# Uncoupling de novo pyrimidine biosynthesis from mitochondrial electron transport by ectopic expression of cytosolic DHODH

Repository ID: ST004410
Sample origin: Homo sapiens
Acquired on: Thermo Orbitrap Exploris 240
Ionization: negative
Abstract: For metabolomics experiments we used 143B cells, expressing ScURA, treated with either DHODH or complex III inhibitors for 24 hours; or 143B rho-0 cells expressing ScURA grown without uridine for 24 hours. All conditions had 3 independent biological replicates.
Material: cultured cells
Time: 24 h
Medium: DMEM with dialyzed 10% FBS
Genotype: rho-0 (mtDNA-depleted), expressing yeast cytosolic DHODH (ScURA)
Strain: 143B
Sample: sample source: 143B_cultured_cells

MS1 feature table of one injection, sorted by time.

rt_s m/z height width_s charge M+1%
933 358.869 1.7e5 16 - -
933 157.123 1.7e5 6 - -
933 560.786 1.5e5 13 - -
934 226.864 4.2e5 19 - -
934 498.786 1.8e5 6 - -
934 213.150 1.4e5 8 - -
935 212.913 6.4e5 50 - -
935 102.056 1.6e5 7 - -
936 218.921 4.5e5 12 - -
937 131.071 1.4e5 32 - -
937 185.082 1.1e5 16 - -
938 314.880 1.4e5 10 - -
939 91.022 8.5e5 95 - -
939 293.176 1.5e5 8 - -
939 90.971 1.3e5 31 - -
941 82.030 1.5e5 10 - -
941 510.789 1.2e5 9 - -
942 101.024 3.2e5 22 - -
942 448.814 1.8e5 14 - -
942 213.186 1.3e5 8 - -
943 652.768 2.8e5 15 - -
943 290.861 2.1e5 24 - -
943 281.161 1.7e5 19 - -
943 696.731 1.4e5 7 - -
944 416.866 4.6e5 21 - -
944 74.025 2.3e5 34 - -
944 249.885 1.2e5 6 - -
944 182.931 1.0e5 7 - -
945 60.986 5.3e5 4 - -
945 470.796 2.1e5 23 - -
945 248.887 1.1e5 8 - -
946 432.840 6.2e5 32 - -
946 256.240 1.5e5 8 - -
946 61.004 1.5e5 6 - -
946 216.925 1.2e5 15 - -
946 61.000 5.8e5 9 - -
946 274.887 5.8e5 24 - -
946 454.822 3.3e5 23 - -
946 674.750 2.3e5 7 - -
948 608.804 2.9e5 28 - -
